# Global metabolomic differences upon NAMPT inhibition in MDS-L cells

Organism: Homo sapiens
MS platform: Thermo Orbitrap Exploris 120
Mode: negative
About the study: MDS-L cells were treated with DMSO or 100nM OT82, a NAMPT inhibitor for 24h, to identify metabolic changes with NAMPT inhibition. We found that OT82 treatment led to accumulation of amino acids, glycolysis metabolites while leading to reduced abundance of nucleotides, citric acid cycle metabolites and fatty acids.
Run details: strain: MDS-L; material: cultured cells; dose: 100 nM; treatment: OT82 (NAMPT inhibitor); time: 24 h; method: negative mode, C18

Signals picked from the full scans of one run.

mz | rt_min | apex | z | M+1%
344.886 | 3.72 | 5.0e4 | - | -
594.220 | 3.72 | 4.6e4 | - | -
135.971 | 3.72 | 3.9e4 | - | -
174.049 | 3.73 | 7.2e4 | - | -
212.979 | 3.73 | 4.1e4 | - | -
83.050 | 3.73 | 4.0e4 | - | -
411.169 | 3.73 | 3.5e4 | - | -
121.944 | 3.73 | 3.2e4 | - | -
286.987 | 3.73 | 4.7e4 | - | -
536.406 | 3.73 | 3.4e4 | - | -
198.932 | 3.73 | 2.5e5 | - | -
83.025 | 3.73 | 1.3e5 | - | -
163.040 | 3.73 | 9.6e4 | - | -
272.971 | 3.73 | 7.3e4 | - | -
246.106 | 3.73 | 5.2e4 | - | -
174.887 | 3.74 | 3.2e5 | - | -
516.391 | 3.74 | 1.4e5 | - | -
157.886 | 3.74 | 1.1e5 | - | -
301.129 | 3.74 | 9.0e4 | - | -
207.106 | 3.74 | 8.1e4 | - | -
194.049 | 3.74 | 7.0e4 | - | -
169.051 | 3.74 | 6.8e4 | - | -
160.062 | 3.74 | 6.4e4 | - | -
100.004 | 3.74 | 5.8e4 | - | -
169.087 | 3.74 | 5.7e4 | - | -
127.077 | 3.74 | 5.5e4 | - | -
175.887 | 3.74 | 4.8e4 | - | -
147.019 | 3.74 | 4.6e4 | - | -
130.957 | 3.74 | 4.6e4 | - | -
227.056 | 3.74 | 4.2e4 | - | -
211.098 | 3.74 | 4.1e4 | - | -
677.449 | 3.74 | 3.9e4 | - | -
210.044 | 3.74 | 3.8e5 | - | -
473.385 | 3.74 | 3.3e5 | 1 | 40
100.934 | 3.74 | 2.9e5 | - | -
166.994 | 3.74 | 2.4e5 | - | -
187.061 | 3.74 | 2.4e5 | - | -
285.083 | 3.74 | 2.2e5 | - | -
143.071 | 3.74 | 2.0e5 | - | -
227.093 | 3.74 | 2.0e5 | - | -
365.164 | 3.74 | 1.9e5 | - | -
213.077 | 3.74 | 1.8e5 | - | -
229.108 | 3.74 | 1.7e5 | - | -
331.013 | 3.74 | 1.4e5 | - | -
127.040 | 3.74 | 1.3e5 | - | -
247.082 | 3.74 | 1.3e5 | - | -
240.077 | 3.74 | 1.2e5 | - | -
315.145 | 3.74 | 1.1e5 | - | -
617.482 | 3.74 | 9.9e4 | 1 | 49
317.124 | 3.74 | 9.8e4 | - | -
271.082 | 3.74 | 9.5e4 | - | -
403.325 | 3.74 | 9.4e4 | - | -
611.384 | 3.74 | 9.4e4 | - | -
833.518 | 3.74 | 9.3e4 | - | -
145.087 | 3.74 | 8.8e4 | - | -
254.852 | 3.74 | 8.6e4 | - | -
219.087 | 3.74 | 8.0e4 | - | -
200.986 | 3.74 | 7.8e4 | - | -
184.916 | 3.74 | 7.7e4 | - | -
94.925 | 3.74 | 7.5e4 | - | -
233.067 | 3.74 | 7.1e4 | - | -
373.023 | 3.74 | 7.0e4 | - | -
383.317 | 3.74 | 7.0e4 | - | -
181.014 | 3.74 | 6.9e4 | - | -
418.344 | 3.74 | 6.6e4 | - | -
303.145 | 3.74 | 6.5e4 | - | -
241.217 | 3.74 | 6.5e4 | - | -
317.088 | 3.74 | 6.4e4 | - | -
285.098 | 3.74 | 6.1e4 | - | -
144.067 | 3.74 | 6.1e4 | - | -
347.135 | 3.74 | 6.0e4 | - | -
306.196 | 3.74 | 6.0e4 | - | -
187.134 | 3.74 | 6.0e4 | - | -
291.145 | 3.74 | 5.9e4 | - | -
301.093 | 3.74 | 5.7e4 | - | -
299.114 | 3.74 | 5.7e4 | - | -
143.035 | 3.74 | 5.4e4 | - | -
331.176 | 3.74 | 5.4e4 | - | -
431.320 | 3.74 | 4.7e4 | - | -
391.306 | 3.75 | 4.2e5 | 1 | 23
94.981 | 3.75 | 3.9e5 | - | -
165.019 | 3.75 | 3.6e5 | - | -
245.103 | 3.75 | 3.4e5 | - | -
103.004 | 3.75 | 3.1e5 | - | -
201.077 | 3.75 | 3.0e5 | - | -
175.061 | 3.75 | 2.9e5 | - | -
273.098 | 3.75 | 2.9e5 | - | -
203.056 | 3.75 | 2.8e5 | - | -
131.035 | 3.75 | 2.7e5 | - | -
259.119 | 3.75 | 2.7e5 | 1 | 18
121.030 | 3.75 | 2.5e5 | - | -
179.035 | 3.75 | 2.4e5 | - | -
168.034 | 3.75 | 2.3e5 | - | -
217.072 | 3.75 | 2.2e5 | - | -
97.066 | 3.75 | 2.0e5 | - | -
138.971 | 3.75 | 2.0e5 | - | -
157.051 | 3.75 | 2.0e5 | - | -
229.072 | 3.75 | 2.0e5 | - | -
287.114 | 3.75 | 1.8e5 | - | -
73.030 | 3.75 | 1.7e5 | - | -
259.082 | 3.75 | 1.7e5 | - | -
189.040 | 3.75 | 1.6e5 | - | -
171.066 | 3.75 | 1.5e5 | - | -
425.185 | 3.75 | 1.5e5 | - | -
217.108 | 3.75 | 1.4e5 | - | -
289.129 | 3.75 | 1.4e5 | - | -
255.088 | 3.75 | 1.4e5 | - | -
243.087 | 3.75 | 1.4e5 | - | -
883.534 | 3.75 | 1.4e5 | 1 | 36
245.067 | 3.75 | 1.4e5 | - | -
140.986 | 3.75 | 1.3e5 | - | -
863.565 | 3.75 | 1.3e5 | 1 | 52
241.108 | 3.75 | 1.3e5 | - | -
271.119 | 3.75 | 1.2e5 | - | -
231.124 | 3.75 | 1.2e5 | - | -
221.082 | 3.75 | 1.2e5 | - | -
199.061 | 3.75 | 1.2e5 | - | -
129.019 | 3.75 | 1.2e5 | - | -
158.082 | 3.75 | 1.2e5 | - | -
146.046 | 3.75 | 1.1e5 | - | -
199.098 | 3.75 | 1.1e5 | - | -
275.114 | 3.75 | 1.0e5 | - | -
159.030 | 3.75 | 1.0e5 | - | -
102.020 | 3.75 | 1.0e5 | - | -
231.051 | 3.75 | 9.8e4 | - | -
85.030 | 3.75 | 9.5e4 | - | -
132.030 | 3.75 | 9.3e4 | - | -
133.051 | 3.75 | 9.2e4 | - | -
170.046 | 3.75 | 9.0e4 | - | -
248.582 | 3.75 | 8.9e4 | - | -
79.030 | 3.75 | 8.5e4 | - | -
289.093 | 3.75 | 7.9e4 | - | -
303.109 | 3.75 | 7.7e4 | - | -
139.038 | 3.75 | 7.7e4 | - | -
237.098 | 3.75 | 7.4e4 | - | -
104.954 | 3.75 | 7.1e4 | - | -
315.109 | 3.75 | 6.5e4 | - | -
392.318 | 3.75 | 6.2e4 | - | -
261.134 | 3.75 | 6.2e4 | - | -
156.001 | 3.75 | 6.2e4 | - | -
333.156 | 3.75 | 6.2e4 | - | -
299.150 | 3.75 | 6.1e4 | - | -
913.582 | 3.75 | 5.9e4 | - | -
468.290 | 3.75 | 5.2e4 | - | -
283.119 | 3.75 | 4.9e4 | - | -
135.044 | 3.75 | 4.9e4 | - | -
393.374 | 3.75 | 4.9e4 | - | -
343.140 | 3.75 | 4.9e4 | - | -
314.805 | 3.75 | 4.7e4 | - | -
125.061 | 3.75 | 4.7e4 | - | -
69.009 | 3.75 | 4.4e4 | - | -
213.113 | 3.75 | 4.4e4 | - | -
359.044 | 3.75 | 3.9e4 | - | -
137.024 | 3.75 | 3.9e4 | - | -
129.056 | 3.75 | 4.3e5 | - | -
134.866 | 3.75 | 3.7e5 | - | -
299.099 | 3.75 | 3.6e5 | - | -
185.043 | 3.75 | 2.7e5 | - | -
227.961 | 3.75 | 2.6e5 | - | -
152.986 | 3.75 | 2.2e5 | - | -
210.038 | 3.75 | 2.2e5 | - | -
257.103 | 3.75 | 1.9e5 | - | -
185.082 | 3.75 | 1.8e5 | - | -
215.056 | 3.75 | 1.7e5 | - | -
885.550 | 3.75 | 1.6e5 | 1 | 36
273.134 | 3.75 | 1.5e5 | - | -
170.007 | 3.75 | 1.5e5 | - | -
201.040 | 3.75 | 1.4e5 | - | -
261.098 | 3.75 | 1.3e5 | - | -
834.529 | 3.75 | 1.2e5 | - | -
116.035 | 3.75 | 1.2e5 | - | -
836.542 | 3.75 | 1.2e5 | 1 | 67
577.433 | 3.75 | 1.2e5 | - | -
243.124 | 3.75 | 1.2e5 | - | -
861.549 | 3.75 | 1.1e5 | 1 | 74
136.862 | 3.75 | 1.1e5 | - | -
267.953 | 3.75 | 9.8e4 | - | -
185.046 | 3.75 | 9.7e4 | - | -
331.140 | 3.75 | 9.7e4 | - | -
87.020 | 3.75 | 8.9e4 | - | -
99.045 | 3.75 | 8.2e4 | - | -
285.134 | 3.75 | 8.0e4 | - | -
345.155 | 3.75 | 7.8e4 | - | -
367.358 | 3.75 | 7.2e4 | - | -
702.597 | 3.75 | 7.1e4 | - | -
114.020 | 3.75 | 7.1e4 | - | -
145.014 | 3.75 | 7.1e4 | - | -
721.501 | 3.75 | 6.5e4 | - | -
242.958 | 3.75 | 6.1e4 | - | -
142.925 | 3.75 | 6.1e4 | - | -
302.981 | 3.75 | 5.9e4 | - | -
275.150 | 3.75 | 5.9e4 | - | -
205.072 | 3.75 | 5.9e4 | - | -
301.166 | 3.75 | 5.7e4 | - | -
171.048 | 3.75 | 5.6e4 | - | -
187.025 | 3.75 | 5.5e4 | - | -
361.150 | 3.75 | 5.3e4 | - | -
327.145 | 3.75 | 4.9e4 | - | -
216.945 | 3.75 | 4.9e4 | - | -
348.203 | 3.75 | 4.8e4 | - | -
